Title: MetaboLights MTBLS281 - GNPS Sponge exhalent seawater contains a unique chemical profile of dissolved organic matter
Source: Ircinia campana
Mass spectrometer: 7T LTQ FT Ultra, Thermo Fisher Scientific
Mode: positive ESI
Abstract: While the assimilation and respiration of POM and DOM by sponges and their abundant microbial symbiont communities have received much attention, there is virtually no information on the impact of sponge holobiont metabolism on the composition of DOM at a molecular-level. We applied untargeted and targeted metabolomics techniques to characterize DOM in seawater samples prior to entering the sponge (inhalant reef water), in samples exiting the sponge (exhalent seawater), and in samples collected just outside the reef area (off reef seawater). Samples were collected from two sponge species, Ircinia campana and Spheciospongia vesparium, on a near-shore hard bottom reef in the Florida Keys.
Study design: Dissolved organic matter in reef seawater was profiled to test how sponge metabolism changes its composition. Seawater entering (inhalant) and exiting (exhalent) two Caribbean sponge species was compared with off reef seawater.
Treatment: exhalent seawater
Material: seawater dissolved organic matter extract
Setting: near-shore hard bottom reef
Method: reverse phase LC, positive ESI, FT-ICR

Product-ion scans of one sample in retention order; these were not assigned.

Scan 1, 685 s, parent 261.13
{"peakList": {"110.987": 3, "154.973": 100, "156.043": 3, "173.014": 52, "199.054": 3, "217.076": 15, "218.101": 2, "219.074": 21, "243.111": 12}}

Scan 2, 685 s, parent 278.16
{"peakList": {"174.065": 15, "231.978": 2, "236.057": 5, "260.083": 19, "261.065": 100}}

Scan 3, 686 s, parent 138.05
{"peakList": {"78.917": 3, "81.914": 2, "93.029": 3, "94.985": 5, "96.001": 100, "96.899": 40, "110.023": 40, "110.976": 7, "119.965": 25}}

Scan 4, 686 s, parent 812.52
{"peakList": {"595.371": 11, "762.281": 14, "767.042": 37, "768.055": 21, "776.238": 16, "777.301": 8, "785.345": 10, "794.237": 100, "795.225": 13, "796.559": 10}}

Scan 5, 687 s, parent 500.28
{"peakList": {"195.049": 22, "239.076": 23, "305.112": 32, "306.136": 43, "349.126": 38, "350.173": 75, "456.208": 25, "464.273": 19, "482.083": 100, "483.043": 43}}

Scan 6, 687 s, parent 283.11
{"peakList": {"163.020": 4, "223.063": 5, "236.998": 6, "238.010": 6, "239.155": 11, "247.113": 10, "254.994": 5, "264.153": 9, "265.052": 100, "283.112": 23}}

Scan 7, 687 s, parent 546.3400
{"peakList": {"305.103": 15, "306.154": 19, "349.264": 12, "350.187": 22, "500.137": 100, "501.148": 33, "502.244": 12, "511.019": 16, "528.184": 54, "529.190": 25}}

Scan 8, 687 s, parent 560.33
{"peakList": {"499.189": 35, "515.066": 15, "516.322": 13, "517.326": 9, "524.147": 16, "524.888": 12, "541.340": 12, "542.095": 100, "543.269": 32, "551.070": 12}}

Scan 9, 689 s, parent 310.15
{"peakList": {"134.825": 16, "176.817": 3, "250.199": 3, "264.036": 4, "267.989": 100, "282.164": 2, "291.131": 3, "292.106": 19, "293.141": 4, "310.154": 4}}

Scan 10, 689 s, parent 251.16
{"peakList": {"123.101": 4, "125.027": 6, "169.060": 22, "191.063": 6, "205.164": 8, "207.128": 5, "215.123": 13, "223.099": 6, "233.018": 100, "234.109": 4}}

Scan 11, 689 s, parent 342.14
{"peakList": {"156.128": 6, "174.132": 100, "175.092": 69, "207.944": 10, "208.992": 13, "296.130": 8, "298.201": 8, "323.258": 9, "324.111": 50, "325.016": 22}}

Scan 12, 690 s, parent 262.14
{"peakList": {"155.001": 100, "155.951": 97, "172.957": 61, "174.041": 54, "217.051": 21, "218.113": 29, "220.102": 22, "229.063": 29, "230.124": 91, "244.122": 66}}

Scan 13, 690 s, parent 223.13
{"peakList": {"147.959": 4, "162.955": 13, "165.961": 5, "177.031": 11, "178.862": 4, "180.125": 4, "181.042": 7, "195.069": 6, "205.096": 100, "206.171": 4}}

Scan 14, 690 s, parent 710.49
{"peakList": {"655.033": 6, "656.150": 16, "666.264": 22, "674.140": 11, "683.462": 16, "691.702": 6, "692.253": 100, "693.231": 25, "700.971": 9, "701.611": 12}}

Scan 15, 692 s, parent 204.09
{"peakList": {"125.940": 47, "137.879": 8, "158.091": 4, "161.951": 5, "167.911": 29, "171.962": 4, "176.131": 9, "186.020": 100, "186.916": 7, "189.136": 3}}

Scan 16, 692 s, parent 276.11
{"peakList": {"216.193": 8, "218.245": 5, "230.240": 17, "231.069": 8, "232.111": 5, "234.121": 29, "244.224": 5, "248.177": 11, "258.103": 100, "259.095": 23}}

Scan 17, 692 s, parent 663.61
{"peakList": {"601.131": 8, "602.890": 10, "617.068": 14, "619.167": 14, "620.139": 12, "627.102": 12, "631.233": 13, "636.284": 8, "645.212": 100, "646.278": 84}}

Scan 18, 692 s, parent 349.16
{"peakList": {"285.099": 4, "287.138": 8, "303.046": 20, "304.243": 5, "305.085": 7, "313.149": 14, "321.088": 4, "330.253": 9, "331.111": 100, "332.084": 12}}

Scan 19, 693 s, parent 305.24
{"peakList": {"114.077": 3, "131.970": 62, "200.105": 100, "241.172": 2, "259.208": 5, "261.079": 5, "269.144": 4, "277.013": 3, "287.034": 30, "288.170": 6}}

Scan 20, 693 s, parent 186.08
{"peakList": {"112.939": 5, "124.092": 4, "125.981": 22, "126.971": 7, "141.818": 6, "143.959": 38, "154.035": 6, "158.000": 10, "167.984": 100, "169.035": 7}}

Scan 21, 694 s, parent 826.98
{"peakList": {"438.265": 9, "746.077": 12, "764.228": 15, "765.347": 12, "782.184": 21, "790.336": 13, "791.123": 20, "808.370": 100, "809.144": 42, "810.235": 11}}

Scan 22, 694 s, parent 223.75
{"peakList": {"130.057": 9, "163.065": 14, "164.878": 13, "177.023": 14, "178.141": 10, "179.051": 9, "181.066": 16, "195.102": 13, "205.013": 100, "206.015": 55}}

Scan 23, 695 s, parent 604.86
{"peakList": {"543.474": 8, "559.312": 17, "560.209": 8, "561.216": 34, "568.235": 25, "569.106": 22, "572.902": 8, "586.110": 100, "587.172": 86, "595.477": 12}}

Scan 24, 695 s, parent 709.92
{"peakList": {"646.097": 11, "648.363": 9, "664.181": 11, "665.392": 16, "666.242": 20, "673.152": 11, "675.029": 9, "677.039": 9, "691.209": 85, "692.155": 100}}

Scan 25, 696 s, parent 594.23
{"peakList": {"485.191": 8, "549.284": 9, "550.257": 11, "558.256": 14, "559.223": 7, "572.129": 9, "575.283": 15, "576.182": 100, "577.067": 43, "585.216": 26}}

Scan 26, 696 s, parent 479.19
{"peakList": {"415.178": 8, "433.161": 11, "434.097": 8, "435.182": 20, "442.115": 12, "443.044": 19, "444.144": 9, "460.096": 53, "461.084": 100, "462.056": 28}}

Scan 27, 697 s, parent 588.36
{"peakList": {"261.082": 20, "349.087": 12, "437.237": 29, "525.209": 39, "543.097": 27, "544.020": 13, "552.426": 18, "569.315": 11, "570.200": 100, "571.071": 42}}

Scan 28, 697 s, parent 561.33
{"peakList": {"261.040": 5, "415.116": 4, "437.208": 4, "515.077": 5, "517.134": 4, "525.183": 27, "526.138": 21, "542.223": 5, "543.069": 100, "544.166": 41}}

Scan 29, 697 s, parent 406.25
{"peakList": {"221.045": 12, "265.028": 10, "344.206": 9, "346.322": 11, "360.261": 10, "362.135": 14, "370.066": 15, "371.230": 9, "388.098": 100, "389.118": 34}}

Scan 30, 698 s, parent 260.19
{"peakList": {"156.054": 30, "200.012": 98, "214.006": 11, "215.198": 8, "216.110": 9, "218.130": 22, "224.027": 7, "232.045": 11, "242.084": 100, "242.986": 18}}

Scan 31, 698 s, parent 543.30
{"peakList": {"261.118": 23, "327.252": 9, "393.212": 8, "437.280": 25, "481.263": 12, "499.184": 13, "507.193": 8, "524.144": 10, "525.093": 100, "526.099": 31}}

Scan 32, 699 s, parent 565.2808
{"peakList": {"331.195": 32, "419.161": 13, "437.401": 14, "477.277": 71, "521.241": 30, "529.162": 30, "537.502": 13, "546.336": 33, "547.174": 100, "548.113": 42}}

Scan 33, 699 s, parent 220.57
{"peakList": {"161.023": 12, "163.147": 10, "175.163": 21, "176.189": 10, "178.045": 28, "179.033": 20, "191.966": 12, "193.049": 19, "202.084": 81, "203.009": 100}}

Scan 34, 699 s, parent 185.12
{"peakList": {"123.062": 4, "124.875": 14, "135.070": 4, "138.974": 11, "143.093": 8, "144.039": 4, "148.958": 8, "152.980": 5, "157.057": 6, "167.020": 100}}

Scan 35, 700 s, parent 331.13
{"peakList": {"161.930": 5, "257.126": 7, "267.123": 7, "271.110": 8, "275.171": 13, "285.149": 20, "286.165": 5, "295.052": 5, "303.136": 23, "313.122": 100}}

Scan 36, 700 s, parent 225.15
{"peakList": {"108.850": 6, "147.092": 8, "165.093": 15, "167.044": 25, "169.153": 5, "179.111": 7, "183.033": 9, "189.031": 12, "207.033": 100, "208.056": 5}}

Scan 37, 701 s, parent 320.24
{"peakList": {"156.097": 52, "158.156": 8, "174.154": 10, "216.151": 100, "218.107": 23, "260.176": 72, "274.215": 9, "278.140": 76, "302.054": 85, "303.065": 15}}

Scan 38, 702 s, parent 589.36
{"peakList": {"261.023": 17, "283.117": 28, "305.119": 33, "349.222": 18, "393.161": 43, "394.243": 19, "543.212": 100, "544.134": 66, "571.072": 71, "572.191": 19}}

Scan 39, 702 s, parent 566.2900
{"peakList": {"287.204": 27, "345.195": 11, "389.155": 28, "433.178": 100, "434.142": 17, "477.240": 35, "530.230": 12, "547.281": 22, "548.127": 69, "549.201": 29}}

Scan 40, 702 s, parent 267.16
{"peakList": {"197.064": 5, "207.068": 5, "209.064": 41, "221.065": 8, "223.004": 5, "225.142": 5, "231.189": 14, "239.116": 5, "249.104": 100, "249.972": 14}}

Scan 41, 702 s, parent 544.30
{"peakList": {"261.109": 19, "283.122": 20, "305.150": 32, "349.215": 37, "393.125": 47, "394.129": 40, "500.151": 18, "525.296": 29, "526.190": 100, "527.271": 39}}

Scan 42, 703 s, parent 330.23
{"peakList": {"198.221": 5, "241.188": 4, "266.069": 4, "267.086": 100, "284.080": 9, "285.039": 16, "286.206": 5, "303.155": 3, "312.005": 49, "313.108": 32}}

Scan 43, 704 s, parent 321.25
{"peakList": {"156.124": 28, "157.046": 22, "216.150": 39, "217.073": 74, "249.023": 19, "260.194": 25, "261.086": 53, "278.142": 36, "279.191": 58, "303.115": 100}}

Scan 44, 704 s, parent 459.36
{"peakList": {"372.313": 5, "381.152": 5, "397.179": 5, "413.086": 8, "415.148": 13, "423.087": 15, "423.992": 10, "427.199": 5, "441.133": 100, "442.065": 36}}

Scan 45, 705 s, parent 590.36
{"peakList": {"306.210": 15, "349.201": 20, "350.182": 46, "351.148": 26, "394.223": 20, "544.153": 100, "545.169": 58, "572.109": 92, "573.162": 45, "580.873": 24}}

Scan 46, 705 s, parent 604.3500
{"peakList": {"542.088": 11, "543.136": 32, "558.330": 8, "559.751": 11, "560.277": 14, "561.122": 8, "568.069": 24, "572.081": 7, "586.159": 100, "587.156": 35}}

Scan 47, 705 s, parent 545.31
{"peakList": {"349.098": 16, "350.159": 29, "351.117": 18, "499.335": 19, "501.156": 21, "509.163": 16, "509.925": 14, "526.268": 24, "527.095": 100, "528.263": 32}}

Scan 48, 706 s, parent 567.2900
{"peakList": {"345.188": 20, "346.134": 14, "389.142": 32, "390.154": 54, "434.353": 12, "478.255": 22, "531.053": 14, "548.243": 27, "549.211": 100, "550.157": 21}}

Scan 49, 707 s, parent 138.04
{"peakList": {"54.963": 3, "55.946": 7, "69.047": 13, "82.083": 2, "95.032": 8, "96.047": 100, "96.989": 70, "110.005": 36, "119.950": 77, "121.061": 25}}

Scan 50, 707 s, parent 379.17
{"peakList": {"315.284": 6, "317.190": 7, "319.101": 6, "333.094": 10, "335.175": 7, "343.120": 19, "347.131": 8, "360.279": 18, "361.149": 100, "362.070": 10}}

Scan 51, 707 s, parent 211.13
{"peakList": {"137.102": 6, "151.060": 7, "152.991": 10, "165.047": 10, "167.141": 4, "169.065": 16, "175.115": 10, "183.155": 6, "193.025": 100, "193.840": 5}}

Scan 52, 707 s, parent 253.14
{"peakList": {"189.126": 4, "192.966": 8, "197.037": 8, "207.029": 8, "208.139": 4, "211.111": 6, "217.118": 11, "225.172": 9, "235.135": 100, "236.167": 5}}

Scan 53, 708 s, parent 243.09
{"peakList": {"172.022": 100, "196.999": 6, "197.990": 89, "199.987": 87, "201.040": 7, "215.122": 9, "215.999": 15, "224.220": 8, "225.069": 41, "225.951": 41}}

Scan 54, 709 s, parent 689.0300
{"peakList": {"560.448": 9, "626.254": 9, "644.225": 20, "645.314": 24, "652.330": 23, "653.157": 12, "656.187": 8, "669.682": 13, "670.242": 82, "671.284": 100}}

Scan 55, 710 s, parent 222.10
{"peakList": {"87.928": 11, "116.047": 10, "130.109": 20, "147.995": 53, "161.992": 8, "176.173": 6, "178.014": 7, "179.934": 11, "203.992": 100, "205.119": 7}}

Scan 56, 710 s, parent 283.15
{"peakList": {"183.113": 10, "220.025": 5, "223.150": 5, "237.007": 15, "238.161": 6, "239.008": 7, "247.111": 10, "255.223": 9, "265.109": 100, "266.101": 7}}

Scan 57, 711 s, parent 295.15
{"peakList": {"203.032": 5, "231.039": 5, "249.075": 12, "250.143": 4, "251.238": 5, "253.136": 4, "259.122": 13, "276.092": 7, "277.058": 100, "277.999": 11}}

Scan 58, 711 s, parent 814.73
{"peakList": {"640.308": 7, "652.123": 7, "665.112": 8, "715.693": 7, "752.256": 7, "769.009": 12, "778.103": 17, "793.362": 9, "796.221": 100, "797.230": 33}}

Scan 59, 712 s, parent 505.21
{"peakList": {"229.036": 35, "247.067": 58, "259.041": 44, "459.185": 10, "461.104": 14, "469.151": 16, "486.133": 10, "487.024": 100, "488.171": 37, "496.058": 13}}

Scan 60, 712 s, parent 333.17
{"peakList": {"245.123": 4, "269.123": 5, "273.186": 5, "287.129": 16, "288.121": 6, "289.020": 10, "291.156": 4, "297.073": 10, "314.997": 100, "316.012": 7}}

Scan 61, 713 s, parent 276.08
{"peakList": {"216.097": 12, "230.133": 22, "232.159": 11, "234.178": 15, "244.115": 7, "247.076": 7, "248.074": 19, "257.037": 14, "258.039": 100, "259.018": 16}}

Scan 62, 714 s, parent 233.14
{"peakList": {"163.001": 21, "175.048": 18, "176.995": 100, "187.039": 11, "189.024": 38, "190.042": 28, "191.118": 21, "199.236": 12, "204.101": 10, "215.100": 87}}

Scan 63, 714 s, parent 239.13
{"peakList": {"133.085": 4, "179.203": 17, "181.089": 4, "193.070": 13, "195.040": 6, "196.944": 10, "203.216": 10, "207.188": 3, "211.128": 11, "221.007": 100}}

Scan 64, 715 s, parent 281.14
{"peakList": {"220.984": 7, "234.989": 12, "238.978": 5, "245.142": 12, "251.108": 4, "253.048": 7, "262.185": 5, "263.062": 100, "264.105": 7, "281.137": 8}}

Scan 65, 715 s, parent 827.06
{"peakList": {"481.266": 8, "747.381": 11, "764.253": 16, "782.317": 14, "783.282": 13, "790.268": 23, "790.919": 14, "807.740": 22, "808.443": 40, "809.138": 100}}

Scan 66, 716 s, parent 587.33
{"peakList": {"261.026": 15, "305.233": 12, "437.175": 23, "481.201": 11, "543.373": 21, "551.145": 14, "568.429": 17, "569.235": 100, "570.225": 24, "578.101": 11}}

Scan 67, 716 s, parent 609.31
{"peakList": {"331.324": 10, "477.266": 33, "521.218": 19, "522.292": 9, "565.204": 11, "566.052": 10, "573.042": 10, "591.124": 100, "592.094": 31, "599.906": 9}}

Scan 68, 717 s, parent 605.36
{"peakList": {"305.117": 8, "327.141": 9, "438.092": 19, "482.093": 8, "561.386": 11, "569.253": 17, "570.254": 7, "587.134": 84, "587.685": 19, "588.274": 100}}

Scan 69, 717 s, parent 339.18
{"peakList": {"267.041": 5, "285.276": 5, "292.926": 19, "294.164": 5, "295.200": 13, "303.167": 14, "307.153": 6, "319.986": 10, "321.027": 100, "322.033": 15}}

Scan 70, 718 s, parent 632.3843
{"peakList": {"283.217": 14, "305.150": 31, "327.225": 20, "349.079": 23, "393.168": 34, "437.326": 39, "587.145": 100, "588.188": 22, "614.107": 51, "614.953": 20}}

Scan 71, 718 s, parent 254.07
{"peakList": {"101.993": 4, "114.915": 9, "147.945": 5, "158.040": 15, "162.059": 4, "180.037": 22, "194.119": 4, "235.111": 10, "236.041": 100, "237.023": 5}}

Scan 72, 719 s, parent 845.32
{"peakList": {"674.576": 11, "747.459": 8, "773.103": 15, "801.265": 48, "805.258": 8, "808.942": 22, "809.565": 15, "817.154": 9, "827.162": 100, "835.853": 26}}

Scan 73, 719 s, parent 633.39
{"peakList": {"283.124": 19, "305.202": 29, "349.298": 34, "393.178": 38, "394.132": 29, "437.156": 37, "438.141": 20, "587.140": 66, "588.089": 70, "615.163": 100}}

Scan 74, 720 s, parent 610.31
{"peakList": {"389.146": 22, "433.249": 47, "434.172": 25, "477.285": 15, "478.336": 12, "522.279": 15, "564.107": 12, "592.092": 54, "593.020": 35, "610.309": 100}}

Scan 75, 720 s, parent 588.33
{"peakList": {"305.198": 23, "349.162": 28, "393.183": 33, "394.197": 36, "437.265": 24, "438.078": 17, "544.318": 19, "569.429": 28, "570.301": 100, "571.272": 20}}

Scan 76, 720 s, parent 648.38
{"peakList": {"502.213": 8, "587.122": 45, "604.201": 12, "605.096": 10, "612.328": 10, "613.226": 13, "621.189": 8, "630.184": 100, "630.996": 23, "631.505": 11}}

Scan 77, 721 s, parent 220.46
{"peakList": {"174.063": 15, "175.115": 25, "176.004": 9, "177.071": 22, "178.019": 16, "179.158": 14, "189.054": 11, "192.084": 17, "202.010": 81, "203.014": 100}}

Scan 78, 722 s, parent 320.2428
{"peakList": {"102.947": 3, "156.026": 33, "158.036": 6, "174.118": 13, "216.132": 100, "218.110": 17, "260.115": 67, "276.149": 4, "278.152": 63, "302.097": 20}}

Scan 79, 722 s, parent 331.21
{"peakList": {"243.176": 6, "268.096": 7, "273.027": 9, "285.055": 17, "286.056": 10, "287.018": 10, "295.206": 11, "312.368": 8, "313.077": 100, "314.088": 19}}

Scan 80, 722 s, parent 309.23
{"peakList": {"116.956": 22, "174.990": 28, "193.095": 8, "233.051": 11, "251.164": 8, "263.208": 10, "264.202": 8, "273.176": 13, "291.098": 100, "292.036": 14}}

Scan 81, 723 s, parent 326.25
{"peakList": {"266.325": 7, "270.049": 7, "279.986": 6, "281.001": 11, "281.991": 11, "290.156": 12, "291.073": 7, "298.128": 9, "308.094": 100, "309.146": 89}}

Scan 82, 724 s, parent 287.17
{"peakList": {"199.106": 3, "201.171": 4, "226.954": 3, "241.072": 8, "243.154": 4, "251.076": 20, "259.141": 10, "268.180": 3, "269.057": 100, "269.982": 11}}

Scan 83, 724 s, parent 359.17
{"peakList": {"295.153": 9, "312.159": 5, "313.100": 10, "315.118": 9, "316.134": 4, "323.055": 10, "331.070": 4, "340.097": 9, "341.105": 100, "342.079": 14}}

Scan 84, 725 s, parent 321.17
{"peakList": {"200.188": 8, "246.946": 6, "260.188": 9, "261.039": 17, "275.086": 17, "279.127": 14, "285.087": 14, "293.078": 7, "303.090": 100, "304.114": 7}}

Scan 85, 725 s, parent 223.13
{"peakList": {"149.062": 9, "153.077": 7, "162.998": 16, "165.090": 8, "177.056": 26, "178.121": 7, "181.199": 13, "191.063": 34, "195.066": 18, "205.043": 100}}

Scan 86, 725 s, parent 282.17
{"peakList": {"220.988": 25, "222.032": 8, "236.179": 15, "237.021": 100, "238.068": 9, "239.071": 11, "250.094": 8, "254.072": 8, "264.078": 95, "265.016": 72}}

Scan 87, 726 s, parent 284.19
{"peakList": {"221.962": 10, "224.127": 100, "238.063": 35, "239.002": 21, "240.113": 8, "242.156": 4, "256.052": 8, "265.105": 5, "266.065": 75, "267.102": 22}}

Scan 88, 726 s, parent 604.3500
{"peakList": {"349.102": 7, "393.065": 7, "558.238": 4, "560.118": 12, "567.994": 9, "569.233": 7, "572.845": 4, "585.246": 5, "586.195": 48, "587.100": 100}}

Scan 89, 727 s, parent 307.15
{"peakList": {"243.094": 9, "247.144": 7, "261.041": 16, "262.312": 4, "265.177": 6, "271.108": 11, "279.165": 5, "288.124": 11, "289.046": 100, "290.154": 11}}

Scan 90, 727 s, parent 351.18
{"peakList": {"286.915": 6, "291.254": 7, "297.220": 6, "305.086": 28, "307.017": 5, "315.084": 21, "323.117": 5, "332.163": 11, "333.035": 100, "334.155": 9}}

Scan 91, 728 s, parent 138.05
{"peakList": {"66.917": 2, "69.062": 7, "81.948": 13, "109.961": 100, "111.028": 4, "119.963": 61, "120.994": 30, "122.912": 10, "128.038": 5}}

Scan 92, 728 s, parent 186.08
{"peakList": {"97.983": 8, "125.979": 19, "127.096": 5, "137.973": 11, "140.006": 29, "142.033": 10, "144.014": 25, "167.997": 100, "168.974": 6, "170.984": 4}}

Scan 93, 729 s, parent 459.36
{"peakList": {"395.272": 10, "413.076": 6, "414.177": 10, "415.266": 17, "416.110": 7, "416.995": 7, "423.117": 19, "441.113": 100, "442.119": 48, "450.022": 6}}

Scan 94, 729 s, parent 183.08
{"peakList": {"119.088": 2, "122.988": 5, "126.910": 17, "137.134": 4, "140.935": 5, "141.828": 12, "154.926": 100, "164.959": 36}}

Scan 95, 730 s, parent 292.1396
{"peakList": {"134.890": 9, "246.087": 10, "247.062": 6, "248.220": 4, "250.069": 100, "260.044": 4, "263.247": 4, "273.214": 15, "274.108": 65, "275.056": 7}}

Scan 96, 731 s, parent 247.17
{"peakList": {"124.014": 4, "177.201": 3, "186.045": 35, "187.138": 100, "189.153": 6, "201.105": 9, "205.111": 4, "219.069": 9, "229.026": 50, "230.072": 8}}

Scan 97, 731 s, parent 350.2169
{"peakList": {"290.144": 3, "296.143": 3, "304.055": 12, "305.124": 100, "306.331": 4, "314.102": 6, "318.192": 4, "331.137": 4, "332.138": 51, "333.162": 39}}

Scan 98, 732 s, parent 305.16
{"peakList": {"154.995": 100, "172.988": 72, "199.100": 5, "217.084": 93, "245.044": 3, "259.113": 7, "261.119": 34, "276.950": 4, "287.040": 42, "287.966": 4}}

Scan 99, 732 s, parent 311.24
{"peakList": {"97.998": 8, "99.026": 6, "116.004": 8, "117.072": 4, "134.065": 100, "135.017": 60, "267.153": 6, "275.142": 5, "293.106": 44, "294.081": 6}}

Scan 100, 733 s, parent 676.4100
{"peakList": {"305.060": 35, "327.180": 19, "349.143": 22, "393.186": 16, "437.057": 33, "481.175": 19, "631.140": 73, "640.291": 22, "658.175": 100, "659.238": 20}}
